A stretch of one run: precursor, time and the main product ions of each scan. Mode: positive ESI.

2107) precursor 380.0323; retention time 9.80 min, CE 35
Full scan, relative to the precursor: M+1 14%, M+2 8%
BEGIN PEAKS
311.947 (100%)
END PEAKS

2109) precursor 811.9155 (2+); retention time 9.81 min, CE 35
BEGIN PEAKS
1360.546 (2%)
1224.639 (2%)
1223.514 (7%)
1222.583 (4%)
1221.648 (3%)
1167.515 (5%)
1166.518 (18%)
1165.511 (10%)
1164.519 (7%)
1067.445 (7%)
1066.494 (6%)
1065.384 (3%)
996.466 (3%)
995.420 (4%)
802.674 (4%)
795.056 (3%)
794.090 (9%)
789.474 (8%)
788.799 (23%)
738.450 (5%)
737.455 (100%)
736.750 (44%)
728.650 (5%)
727.726 (3%)
724.037 (4%)
723.177 (14%)
681.418 (10%)
680.603 (68%)
666.953 (11%)
666.144 (7%)
308.246 (3%)
END PEAKS

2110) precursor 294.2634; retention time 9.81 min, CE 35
BEGIN PEAKS
277.166 (3%)
276.154 (5%)
249.034 (100%)
END PEAKS

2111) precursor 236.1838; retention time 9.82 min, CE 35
BEGIN PEAKS
221.103 (3%)
180.166 (3%)
166.104 (100%)
151.075 (12%)
END PEAKS

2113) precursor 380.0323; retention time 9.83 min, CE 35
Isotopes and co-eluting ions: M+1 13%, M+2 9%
BEGIN PEAKS
311.976 (100%)
END PEAKS

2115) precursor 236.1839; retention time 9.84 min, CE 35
BEGIN PEAKS
166.080 (55%)
151.080 (5%)
86.106 (100%)
END PEAKS

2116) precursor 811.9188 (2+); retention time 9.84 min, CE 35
BEGIN PEAKS
1223.532 (8%)
1222.526 (7%)
1167.360 (4%)
1166.500 (18%)
1165.565 (11%)
1164.679 (6%)
1067.530 (7%)
1066.496 (6%)
1065.500 (3%)
995.529 (2%)
802.621 (6%)
795.204 (2%)
794.364 (7%)
793.739 (5%)
789.501 (4%)
788.812 (21%)
738.376 (6%)
737.496 (100%)
736.810 (48%)
728.617 (8%)
723.549 (14%)
722.810 (9%)
680.931 (44%)
680.168 (25%)
666.989 (13%)
666.238 (7%)
308.245 (3%)
END PEAKS

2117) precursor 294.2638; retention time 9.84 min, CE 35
BEGIN PEAKS
276.117 (3%)
249.146 (100%)
173.088 (3%)
END PEAKS

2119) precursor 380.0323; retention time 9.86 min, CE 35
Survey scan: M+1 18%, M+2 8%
BEGIN PEAKS
311.945 (100%)
END PEAKS

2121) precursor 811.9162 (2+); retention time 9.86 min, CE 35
BEGIN PEAKS
1223.529 (10%)
1222.537 (5%)
1221.576 (4%)
1167.547 (2%)
1166.467 (15%)
1165.520 (13%)
1164.590 (6%)
1067.457 (8%)
1066.438 (6%)
1065.472 (4%)
996.375 (3%)
995.442 (4%)
994.576 (2%)
802.788 (4%)
794.913 (4%)
794.026 (11%)
788.946 (32%)
780.410 (2%)
737.628 (100%)
736.815 (63%)
728.727 (5%)
727.974 (3%)
723.614 (10%)
722.861 (8%)
681.993 (2%)
680.954 (57%)
680.149 (26%)
672.109 (3%)
666.918 (12%)
666.266 (9%)
308.239 (4%)
END PEAKS

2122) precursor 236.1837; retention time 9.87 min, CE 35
BEGIN PEAKS
221.210 (2%)
166.128 (56%)
151.131 (4%)
87.117 (60%)
86.094 (100%)
END PEAKS

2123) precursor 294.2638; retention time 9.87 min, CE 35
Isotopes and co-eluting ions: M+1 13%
BEGIN PEAKS
276.096 (2%)
249.036 (100%)
173.176 (3%)
END PEAKS

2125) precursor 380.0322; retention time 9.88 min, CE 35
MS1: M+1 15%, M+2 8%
BEGIN PEAKS
311.942 (100%)
END PEAKS

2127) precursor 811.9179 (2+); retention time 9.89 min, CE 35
BEGIN PEAKS
1224.628 (2%)
1223.568 (11%)
1222.583 (5%)
1221.675 (2%)
1167.477 (4%)
1166.510 (19%)
1165.551 (17%)
1164.507 (6%)
1068.561 (2%)
1067.497 (7%)
1066.495 (5%)
1065.440 (4%)
996.484 (3%)
995.430 (3%)
994.486 (2%)
802.751 (4%)
794.161 (15%)
789.026 (28%)
780.295 (3%)
738.502 (5%)
737.557 (100%)
736.864 (56%)
729.048 (5%)
728.188 (6%)
723.497 (15%)
722.721 (6%)
681.965 (3%)
680.980 (56%)
680.190 (24%)
666.967 (14%)
666.153 (10%)
308.254 (2%)
END PEAKS

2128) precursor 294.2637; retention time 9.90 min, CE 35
BEGIN PEAKS
249.127 (100%)
173.146 (2%)
END PEAKS

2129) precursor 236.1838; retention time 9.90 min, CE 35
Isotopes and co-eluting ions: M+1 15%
BEGIN PEAKS
166.154 (47%)
150.997 (4%)
87.124 (55%)
86.121 (100%)
END PEAKS

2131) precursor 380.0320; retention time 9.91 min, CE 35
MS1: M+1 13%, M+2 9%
BEGIN PEAKS
311.962 (100%)
END PEAKS

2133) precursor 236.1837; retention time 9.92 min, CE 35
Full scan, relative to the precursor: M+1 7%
BEGIN PEAKS
221.178 (3%)
166.130 (43%)
151.122 (4%)
87.114 (55%)
86.099 (100%)
END PEAKS

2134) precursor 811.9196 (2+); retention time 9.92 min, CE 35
BEGIN PEAKS
1224.669 (3%)
1223.364 (6%)
1222.640 (3%)
1221.571 (2%)
1167.421 (4%)
1166.482 (16%)
1165.541 (12%)
1164.462 (5%)
1067.358 (7%)
1066.408 (5%)
996.560 (2%)
995.460 (3%)
994.528 (2%)
802.816 (5%)
794.174 (11%)
788.983 (27%)
738.485 (3%)
737.544 (100%)
736.800 (41%)
729.079 (3%)
728.198 (7%)
723.265 (14%)
680.990 (51%)
680.144 (21%)
666.770 (13%)
665.977 (2%)
439.234 (3%)
308.211 (3%)
END PEAKS

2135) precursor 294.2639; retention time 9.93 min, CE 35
BEGIN PEAKS
249.034 (100%)
173.086 (3%)
END PEAKS

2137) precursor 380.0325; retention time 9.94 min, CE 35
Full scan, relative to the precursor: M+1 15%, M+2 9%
BEGIN PEAKS
311.952 (100%)
END PEAKS

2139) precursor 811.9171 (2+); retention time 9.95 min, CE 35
BEGIN PEAKS
1224.567 (4%)
1223.557 (5%)
1222.472 (5%)
1221.521 (3%)
1167.653 (3%)
1166.556 (17%)
1165.552 (12%)
1164.483 (5%)
1067.422 (7%)
1066.479 (5%)
1065.464 (4%)
996.341 (2%)
995.298 (5%)
802.608 (4%)
794.227 (12%)
789.623 (5%)
788.870 (24%)
780.290 (2%)
737.538 (100%)
736.817 (49%)
728.567 (6%)
723.461 (15%)
722.497 (5%)
681.085 (36%)
680.339 (34%)
667.483 (3%)
666.794 (10%)
666.118 (5%)
308.185 (2%)
END PEAKS

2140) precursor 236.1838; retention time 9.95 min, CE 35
BEGIN PEAKS
221.130 (3%)
166.140 (49%)
151.111 (4%)
87.089 (59%)
86.086 (100%)
END PEAKS

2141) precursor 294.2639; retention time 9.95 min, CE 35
BEGIN PEAKS
249.047 (100%)
END PEAKS

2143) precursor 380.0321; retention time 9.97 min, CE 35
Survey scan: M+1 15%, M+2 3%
BEGIN PEAKS
311.916 (100%)
END PEAKS

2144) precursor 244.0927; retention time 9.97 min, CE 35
BEGIN PEAKS
112.057 (100%)
END PEAKS

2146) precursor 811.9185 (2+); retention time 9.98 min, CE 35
BEGIN PEAKS
1360.391 (2%)
1224.446 (2%)
1223.513 (7%)
1222.711 (6%)
1221.662 (2%)
1167.472 (4%)
1166.489 (17%)
1165.554 (15%)
1164.641 (9%)
1067.558 (8%)
1066.479 (7%)
1065.411 (3%)
996.559 (5%)
995.367 (4%)
994.338 (2%)
802.456 (5%)
795.164 (4%)
794.232 (12%)
789.935 (2%)
788.944 (30%)
737.999 (26%)
737.345 (100%)
736.630 (36%)
728.570 (7%)
723.488 (12%)
722.750 (4%)
681.380 (14%)
680.764 (40%)
680.161 (20%)
672.271 (2%)
667.537 (3%)
666.715 (18%)
665.750 (2%)
439.331 (2%)
END PEAKS

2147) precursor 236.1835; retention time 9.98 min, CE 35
BEGIN PEAKS
166.118 (46%)
86.123 (100%)
END PEAKS

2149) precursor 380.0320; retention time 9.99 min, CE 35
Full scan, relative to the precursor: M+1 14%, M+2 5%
BEGIN PEAKS
311.924 (100%)
END PEAKS

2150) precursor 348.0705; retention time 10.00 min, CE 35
BEGIN PEAKS
136.036 (100%)
119.109 (3%)
END PEAKS

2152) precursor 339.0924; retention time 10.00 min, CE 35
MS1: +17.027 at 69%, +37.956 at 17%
BEGIN PEAKS
322.024 (32%)
321.064 (92%)
312.799 (5%)
309.150 (11%)
304.126 (13%)
303.062 (41%)
295.104 (7%)
293.048 (36%)
286.063 (11%)
284.966 (11%)
277.349 (7%)
273.219 (7%)
272.305 (6%)
268.235 (5%)
250.005 (4%)
249.059 (24%)
237.041 (15%)
233.113 (3%)
226.979 (5%)
226.062 (6%)
223.127 (5%)
221.142 (5%)
209.223 (5%)
207.247 (5%)
205.159 (11%)
195.083 (4%)
187.957 (3%)
176.943 (100%)
161.154 (3%)
160.042 (12%)
157.177 (6%)
152.155 (4%)
146.191 (3%)
141.155 (4%)
139.094 (3%)
107.078 (4%)
END PEAKS

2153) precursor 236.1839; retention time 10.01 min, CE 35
BEGIN PEAKS
218.091 (4%)
166.086 (44%)
151.189 (4%)
87.115 (55%)
86.121 (100%)
END PEAKS

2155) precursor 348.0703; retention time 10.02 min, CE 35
BEGIN PEAKS
136.055 (100%)
119.135 (5%)
END PEAKS

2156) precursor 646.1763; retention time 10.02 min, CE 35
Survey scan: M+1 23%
BEGIN PEAKS
629.914 (17%)
628.421 (80%)
596.249 (39%)
578.263 (8%)
559.376 (27%)
556.441 (22%)
525.750 (20%)
484.009 (40%)
479.890 (13%)
466.548 (16%)
455.964 (7%)
448.496 (35%)
443.050 (16%)
441.878 (28%)
439.729 (38%)
437.297 (17%)
436.268 (20%)
428.286 (17%)
401.946 (29%)
391.848 (13%)
359.060 (52%)
346.255 (10%)
324.223 (30%)
322.078 (21%)
309.152 (16%)
308.059 (100%)
268.314 (23%)
241.140 (34%)
200.921 (12%)
END PEAKS

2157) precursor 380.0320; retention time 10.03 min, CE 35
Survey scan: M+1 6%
BEGIN PEAKS
311.963 (100%)
END PEAKS

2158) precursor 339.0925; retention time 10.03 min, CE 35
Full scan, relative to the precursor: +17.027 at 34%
BEGIN PEAKS
322.121 (12%)
321.028 (100%)
309.226 (2%)
304.326 (4%)
302.772 (5%)
295.021 (5%)
294.039 (8%)
293.092 (19%)
285.947 (12%)
285.168 (5%)
277.051 (7%)
275.202 (7%)
258.185 (3%)
248.835 (7%)
233.009 (6%)
227.153 (7%)
216.890 (3%)
210.139 (3%)
209.208 (3%)
207.143 (4%)
204.203 (3%)
201.070 (3%)
190.979 (3%)
189.044 (2%)
177.126 (42%)
171.909 (2%)
160.109 (15%)
159.088 (3%)
147.021 (4%)
129.974 (2%)
END PEAKS

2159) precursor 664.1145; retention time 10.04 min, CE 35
BEGIN PEAKS
542.077 (100%)
524.006 (100%)
427.972 (4%)
232.147 (9%)
END PEAKS

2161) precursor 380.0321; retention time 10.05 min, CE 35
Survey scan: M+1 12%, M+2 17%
BEGIN PEAKS
311.928 (100%)
END PEAKS

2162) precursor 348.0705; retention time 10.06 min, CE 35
BEGIN PEAKS
136.092 (100%)
119.180 (6%)
END PEAKS

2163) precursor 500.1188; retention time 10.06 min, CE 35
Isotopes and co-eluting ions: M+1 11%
BEGIN PEAKS
483.054 (36%)
482.438 (28%)
481.833 (78%)
464.372 (40%)
456.375 (56%)
439.415 (12%)
409.954 (9%)
402.153 (19%)
394.219 (20%)
391.657 (19%)
371.068 (9%)
333.165 (44%)
308.065 (100%)
290.203 (23%)
274.255 (9%)
211.893 (10%)
208.204 (25%)
END PEAKS

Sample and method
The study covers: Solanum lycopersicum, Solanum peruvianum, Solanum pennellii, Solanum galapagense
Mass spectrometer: LTQ-FT (Thermo Fisher Scientific)
Run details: organism: Solanum peruvianum; cultivar: LA0372; tissue: fruit
Data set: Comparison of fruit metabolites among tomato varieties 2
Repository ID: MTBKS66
